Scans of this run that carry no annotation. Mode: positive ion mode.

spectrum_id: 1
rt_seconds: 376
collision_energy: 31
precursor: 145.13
peak_mz: [127.04, 85.13, 99.10, 101.06, 98.27, 126.03, 86.18]
abundance: [100, 36, 22, 6, 2, 2, 2]

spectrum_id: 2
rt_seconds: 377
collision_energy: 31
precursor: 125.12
peak_mz: [107.03, 93.04, 124.99]
abundance: [100, 10, 10]

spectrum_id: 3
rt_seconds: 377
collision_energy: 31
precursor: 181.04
peak_mz: [134.12, 149.00, 133.17, 135.11, 163.06, 152.14, 162.05, 148.14, 132.15, 153.13, 161.02]
abundance: [100, 100, 62, 23, 8, 6, 6, 5, 4, 2, 2]

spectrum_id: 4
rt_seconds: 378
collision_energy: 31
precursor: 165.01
peak_mz: [133.01, 132.00, 133.98, 117.99, 149.88, 134.98, 150.93]
abundance: [100, 79, 45, 18, 3, 3, 2]

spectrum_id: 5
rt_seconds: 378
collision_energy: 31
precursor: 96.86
peak_mz: [79.16, 69.10, 55.09, 68.32, 97.02, 80.09]
abundance: [100, 60, 27, 17, 12, 5]

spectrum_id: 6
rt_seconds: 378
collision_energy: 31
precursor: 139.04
peak_mz: [121.05, 107.06, 138.99, 125.07, 95.12]
abundance: [100, 55, 11, 10, 2]

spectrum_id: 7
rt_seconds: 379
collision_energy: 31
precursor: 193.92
peak_mz: [162.03, 149.00, 165.02, 175.07, 147.02, 161.25, 163.07, 148.00, 176.15, 166.13, 150.06, 177.22, 146.25, 164.00, 151.10, 137.15, 152.13, 179.94, 135.03, 121.25, 179.02, 120.53]
abundance: [100, 94, 52, 47, 39, 33, 18, 16, 14, 14, 12, 11, 10, 10, 9, 9, 9, 9, 8, 7, 6, 5]

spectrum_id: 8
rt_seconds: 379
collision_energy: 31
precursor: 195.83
peak_mz: [163.96]
abundance: [100]

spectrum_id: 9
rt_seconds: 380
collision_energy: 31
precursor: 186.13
peak_mz: [153.88, 167.05, 110.04, 168.23, 169.05, 157.07, 143.00, 171.72, 140.13, 126.06, 170.06, 155.01, 139.11, 141.06, 111.19, 149.14, 123.17, 157.93, 142.13, 159.09]
abundance: [100, 32, 30, 17, 16, 7, 6, 6, 6, 6, 5, 5, 4, 3, 3, 3, 3, 3, 2, 2]

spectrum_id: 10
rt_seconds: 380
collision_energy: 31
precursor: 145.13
peak_mz: [127.00, 99.10, 85.11, 98.32]
abundance: [100, 26, 22, 3]

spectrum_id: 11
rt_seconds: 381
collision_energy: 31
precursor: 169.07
peak_mz: [136.97, 151.13, 141.11, 150.29, 123.13, 131.97, 107.17, 136.03, 152.12, 140.07, 109.17, 133.12, 125.17, 154.98, 135.16, 122.23]
abundance: [100, 94, 33, 21, 14, 8, 7, 6, 5, 5, 4, 4, 3, 3, 2, 2]

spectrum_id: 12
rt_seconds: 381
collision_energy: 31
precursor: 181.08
peak_mz: [134.09, 149.02, 133.09, 135.09, 105.00, 163.07, 152.05, 162.06, 136.08, 147.93, 153.07, 161.02, 151.01]
abundance: [100, 78, 59, 28, 9, 9, 7, 7, 3, 3, 3, 2, 2]

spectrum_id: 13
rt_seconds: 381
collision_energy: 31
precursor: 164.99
peak_mz: [132.98, 131.97, 133.95, 118.00, 149.89]
abundance: [100, 56, 31, 13, 3]

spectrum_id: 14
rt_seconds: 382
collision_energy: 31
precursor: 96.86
peak_mz: [69.08, 79.13, 55.13, 97.18, 67.28, 68.08]
abundance: [100, 93, 26, 8, 8, 4]

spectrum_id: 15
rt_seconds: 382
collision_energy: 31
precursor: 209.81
peak_mz: [177.94, 162.96, 167.08, 176.95, 139.11, 164.06, 190.99, 192.06, 182.06, 179.92, 181.00, 179.09, 166.11, 152.86]
abundance: [100, 11, 10, 10, 10, 8, 7, 7, 7, 6, 4, 4, 3, 2]

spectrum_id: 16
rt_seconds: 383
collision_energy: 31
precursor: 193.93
peak_mz: [161.93, 148.98, 146.99, 175.07, 165.01, 160.94, 176.12, 148.11, 151.11, 166.09, 150.02, 179.92, 162.97, 152.21, 164.02, 178.94, 177.09, 135.21, 121.14, 123.20]
abundance: [100, 67, 28, 25, 21, 13, 9, 6, 6, 5, 5, 4, 4, 3, 3, 3, 3, 3, 2, 2]

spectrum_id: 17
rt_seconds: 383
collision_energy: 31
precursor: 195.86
peak_mz: [164.05]
abundance: [100]

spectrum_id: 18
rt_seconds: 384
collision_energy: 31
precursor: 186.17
peak_mz: [153.85, 167.05, 110.07, 169.06, 168.26, 169.99, 157.15, 139.17, 143.06, 140.13, 126.16, 140.98, 155.09, 158.15, 149.12, 125.09, 142.06, 111.15, 95.02, 123.20, 159.08, 151.15]
abundance: [100, 96, 75, 63, 48, 34, 26, 25, 22, 17, 16, 15, 15, 13, 10, 9, 8, 8, 7, 7, 6, 6]

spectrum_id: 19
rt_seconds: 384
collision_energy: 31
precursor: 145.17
peak_mz: [127.03, 99.11, 85.12, 100.98, 102.09, 98.32]
abundance: [100, 25, 18, 3, 3, 3]

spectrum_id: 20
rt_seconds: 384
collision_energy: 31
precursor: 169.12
peak_mz: [151.10, 137.04, 141.12, 150.28, 123.12, 107.14, 152.17, 140.13, 109.13, 136.16, 155.01, 125.08, 133.14]
abundance: [100, 68, 31, 20, 16, 8, 5, 5, 4, 4, 3, 3, 2]

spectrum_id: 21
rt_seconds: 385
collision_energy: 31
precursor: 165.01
peak_mz: [132.96, 132.02, 133.96, 118.01]
abundance: [100, 34, 19, 7]

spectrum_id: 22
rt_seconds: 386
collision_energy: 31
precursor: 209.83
peak_mz: [177.88, 164.10, 163.06, 139.15, 167.05, 191.04, 192.08, 180.02, 182.09]
abundance: [100, 7, 5, 4, 4, 3, 3, 3, 2]

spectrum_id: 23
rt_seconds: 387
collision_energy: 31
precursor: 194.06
peak_mz: [162.00, 149.06, 146.95, 175.07, 164.99, 179.98, 176.06, 148.25, 150.02]
abundance: [100, 20, 9, 7, 6, 5, 5, 3, 2]

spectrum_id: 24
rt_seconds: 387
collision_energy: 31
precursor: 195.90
peak_mz: [163.98]
abundance: [100]

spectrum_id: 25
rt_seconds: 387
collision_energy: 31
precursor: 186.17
peak_mz: [167.06, 169.01, 110.15, 170.03, 168.16, 157.10, 153.99, 143.10, 139.22, 141.05, 126.06, 123.13, 158.06, 155.06, 140.12, 111.16, 153.29, 109.18, 151.15, 149.15, 159.12, 156.07]
abundance: [100, 72, 70, 51, 40, 23, 20, 20, 19, 18, 15, 12, 11, 11, 11, 10, 8, 8, 8, 7, 6, 6]

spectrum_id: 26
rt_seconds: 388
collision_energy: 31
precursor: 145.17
peak_mz: [127.00, 99.09, 85.12, 102.06, 101.08, 98.09]
abundance: [100, 27, 14, 4, 4, 2]

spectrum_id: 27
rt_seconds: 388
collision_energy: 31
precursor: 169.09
peak_mz: [151.12, 136.97, 141.20, 150.28, 123.11, 107.12, 109.25, 152.17, 140.24, 135.85, 154.75, 125.06, 149.03]
abundance: [100, 56, 30, 21, 14, 8, 4, 4, 4, 4, 3, 3, 3]

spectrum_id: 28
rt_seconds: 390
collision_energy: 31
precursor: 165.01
peak_mz: [133.00, 132.02, 133.98, 118.05]
abundance: [100, 28, 15, 6]

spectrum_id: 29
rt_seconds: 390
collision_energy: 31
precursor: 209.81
peak_mz: [177.91, 163.04, 177.09, 163.98, 167.09, 139.06, 191.02, 179.91, 195.68, 192.02, 181.98]
abundance: [100, 8, 7, 7, 5, 5, 3, 2, 2, 2, 2]

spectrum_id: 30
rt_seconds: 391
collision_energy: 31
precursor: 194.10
peak_mz: [161.91, 149.01, 147.07, 175.01, 165.00, 176.10, 179.98, 148.00, 166.05, 150.07]
abundance: [100, 20, 8, 6, 5, 4, 4, 2, 2, 2]

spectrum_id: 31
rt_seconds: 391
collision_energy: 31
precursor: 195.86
peak_mz: [163.99]
abundance: [100]

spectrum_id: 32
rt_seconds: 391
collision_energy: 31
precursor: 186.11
peak_mz: [167.06, 110.17, 169.11, 169.99, 168.12, 157.14, 139.18, 143.04, 153.95, 140.10, 141.00, 123.14, 142.36, 158.12, 111.14, 153.06, 126.04, 149.22, 155.03, 125.12, 120.01, 151.18]
abundance: [100, 65, 58, 41, 33, 24, 19, 15, 11, 11, 10, 10, 8, 7, 7, 7, 7, 7, 7, 6, 6, 6]

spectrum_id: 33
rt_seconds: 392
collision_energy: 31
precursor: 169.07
peak_mz: [151.11, 137.07, 141.12, 150.32, 123.14, 107.12, 136.32, 152.18, 149.03, 140.10, 109.20]
abundance: [100, 42, 30, 20, 16, 8, 5, 4, 3, 3, 3]

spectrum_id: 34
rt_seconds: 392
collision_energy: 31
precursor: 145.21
peak_mz: [127.01, 99.09, 85.19, 98.34, 102.03, 101.00]
abundance: [100, 30, 10, 3, 3, 2]

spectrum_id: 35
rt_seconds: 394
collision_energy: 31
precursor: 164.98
peak_mz: [133.00, 132.03, 133.97, 118.01, 150.91]
abundance: [100, 29, 17, 7, 2]

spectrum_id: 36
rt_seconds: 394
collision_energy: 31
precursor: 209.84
peak_mz: [177.91, 163.99, 163.01, 167.14, 139.07, 192.06]
abundance: [100, 7, 7, 4, 3, 2]

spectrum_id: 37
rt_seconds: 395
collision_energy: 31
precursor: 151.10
peak_mz: [107.10, 133.02, 123.12, 132.01, 109.19, 122.10, 93.11, 121.02, 131.11, 134.10, 89.10, 95.19]
abundance: [100, 64, 41, 24, 20, 11, 8, 4, 4, 3, 2, 2]

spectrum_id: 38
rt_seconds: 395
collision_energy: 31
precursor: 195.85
peak_mz: [163.95]
abundance: [100]

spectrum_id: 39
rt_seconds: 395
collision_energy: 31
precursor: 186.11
peak_mz: [167.06, 169.05, 110.08, 169.99, 168.15, 157.07, 139.12, 123.23, 143.09, 153.00, 141.12, 149.09, 111.18, 140.10, 153.99, 126.15, 158.06, 151.15, 120.05, 159.04, 142.03, 95.05]
abundance: [100, 70, 63, 41, 36, 22, 19, 15, 14, 11, 10, 9, 9, 9, 8, 8, 8, 7, 6, 6, 6, 5]

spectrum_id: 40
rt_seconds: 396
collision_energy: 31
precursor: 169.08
peak_mz: [151.08, 141.18, 137.01, 123.12, 150.21, 107.16, 152.17, 140.25, 109.19, 136.15, 148.97]
abundance: [100, 30, 30, 15, 14, 7, 5, 3, 3, 3, 3]

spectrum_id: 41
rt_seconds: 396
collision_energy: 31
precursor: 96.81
peak_mz: [79.10, 55.24, 69.12]
abundance: [100, 23, 22]

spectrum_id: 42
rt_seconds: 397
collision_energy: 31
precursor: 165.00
peak_mz: [132.97, 132.01, 133.96, 118.00]
abundance: [100, 34, 19, 7]

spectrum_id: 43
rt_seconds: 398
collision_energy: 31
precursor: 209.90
peak_mz: [177.99, 162.97, 164.03, 167.18, 139.19, 191.03]
abundance: [100, 6, 6, 3, 3, 2]

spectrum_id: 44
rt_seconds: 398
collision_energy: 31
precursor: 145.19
peak_mz: [127.06, 99.10, 85.13, 102.00, 98.29]
abundance: [100, 30, 16, 6, 3]

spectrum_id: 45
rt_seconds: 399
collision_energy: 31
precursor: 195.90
peak_mz: [164.06]
abundance: [100]

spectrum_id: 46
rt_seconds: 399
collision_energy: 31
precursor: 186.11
peak_mz: [167.05, 169.05, 170.10, 110.08, 168.20, 139.07, 157.11, 123.07, 143.01, 153.05, 140.15, 151.12, 149.14, 158.12, 138.14, 111.14, 104.06, 141.16, 126.13, 150.36, 154.02, 120.08]
abundance: [100, 85, 62, 56, 42, 21, 20, 17, 16, 13, 12, 9, 8, 8, 8, 7, 7, 7, 7, 6, 6, 6]

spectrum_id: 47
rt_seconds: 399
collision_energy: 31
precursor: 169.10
peak_mz: [151.11, 141.11, 137.05, 123.13, 150.22, 107.12, 109.19, 152.08, 140.20, 149.00]
abundance: [100, 33, 22, 15, 14, 7, 4, 4, 3, 3]

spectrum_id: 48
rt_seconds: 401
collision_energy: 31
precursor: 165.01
peak_mz: [132.98, 131.99, 133.97, 117.99, 146.96]
abundance: [100, 28, 17, 6, 2]

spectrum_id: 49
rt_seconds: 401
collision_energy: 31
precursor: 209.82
peak_mz: [177.92, 163.07, 164.09, 139.10, 167.08, 191.06, 176.85]
abundance: [100, 8, 6, 4, 3, 2, 2]

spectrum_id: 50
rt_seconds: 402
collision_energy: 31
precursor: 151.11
peak_mz: [107.10, 133.00, 123.13, 132.02, 109.11, 93.12, 122.14, 131.33, 121.08, 89.11, 124.20]
abundance: [100, 87, 32, 32, 19, 10, 8, 4, 3, 2, 2]

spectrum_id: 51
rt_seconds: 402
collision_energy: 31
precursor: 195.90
peak_mz: [164.03]
abundance: [100]

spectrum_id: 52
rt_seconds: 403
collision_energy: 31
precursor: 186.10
peak_mz: [169.05, 167.10, 170.01, 110.05, 168.20, 123.11, 157.17, 139.11, 143.12, 151.15, 158.10, 149.12, 120.08, 140.14, 104.04, 141.14, 95.16, 111.16, 126.05, 154.09, 153.08, 77.11]
abundance: [100, 77, 64, 52, 43, 19, 17, 15, 14, 12, 8, 8, 7, 7, 7, 6, 6, 6, 5, 5, 5, 4]

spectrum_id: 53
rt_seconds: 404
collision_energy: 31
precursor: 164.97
peak_mz: [133.01, 132.01, 133.97, 118.01, 146.93, 149.86, 146.00, 150.87, 134.98]
abundance: [100, 49, 29, 12, 8, 3, 2, 2, 2]

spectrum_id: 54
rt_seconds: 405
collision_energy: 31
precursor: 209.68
peak_mz: [177.89, 163.00, 163.99, 139.13, 167.11, 191.05, 192.07, 179.74, 181.92]
abundance: [100, 16, 6, 6, 5, 4, 4, 3, 2]

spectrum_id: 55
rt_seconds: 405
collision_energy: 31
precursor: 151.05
peak_mz: [132.99, 107.09, 131.95, 123.11, 109.13, 93.12, 122.14, 134.11, 121.20, 105.16]
abundance: [100, 98, 63, 31, 20, 9, 6, 3, 3, 2]

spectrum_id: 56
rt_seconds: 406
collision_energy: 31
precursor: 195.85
peak_mz: [163.93, 177.05, 178.04]
abundance: [100, 3, 2]

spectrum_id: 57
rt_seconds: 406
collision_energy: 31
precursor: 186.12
peak_mz: [169.05, 167.06, 170.10, 110.10, 168.22, 123.19, 143.05, 157.13, 139.14, 151.06, 120.10, 104.06, 140.08, 95.07, 149.21, 158.14, 138.17, 111.09, 141.02, 153.18, 126.12, 77.14]
abundance: [100, 70, 67, 47, 36, 19, 17, 15, 14, 12, 9, 8, 7, 7, 6, 6, 6, 6, 5, 5, 4, 4]

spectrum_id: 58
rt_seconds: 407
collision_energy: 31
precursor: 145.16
peak_mz: [127.01, 99.08, 85.13, 101.98, 98.16]
abundance: [100, 25, 15, 5, 3]

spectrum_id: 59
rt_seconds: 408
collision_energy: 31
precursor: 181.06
peak_mz: [134.11, 149.02, 133.08, 135.09, 163.07, 152.06, 162.09, 153.09, 164.17, 148.16, 160.90]
abundance: [100, 77, 61, 31, 20, 11, 9, 5, 4, 3, 3]

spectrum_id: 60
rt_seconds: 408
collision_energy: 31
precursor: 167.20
peak_mz: [134.95, 149.05, 121.12, 120.06, 139.10, 123.11, 150.13, 138.15, 148.22, 107.24, 125.06, 105.21, 124.18, 109.16, 152.80, 140.20, 136.27, 95.14, 131.24, 132.18, 122.12, 93.10]
abundance: [100, 69, 47, 38, 24, 18, 15, 11, 10, 7, 7, 6, 5, 5, 4, 4, 3, 3, 3, 3, 3, 3]

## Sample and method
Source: Rattus norvegicus
Mass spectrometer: Thermo Q Exactive Orbitrap
Sample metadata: method: positive mode, reversed phase C18-PFP; material: brain tissue; chromatography: Reversed phase; ACE Excel 2 C18-PFP (100 x 2.1mm, 2um)
Project: Cocaine administration and withdrawal
Accession: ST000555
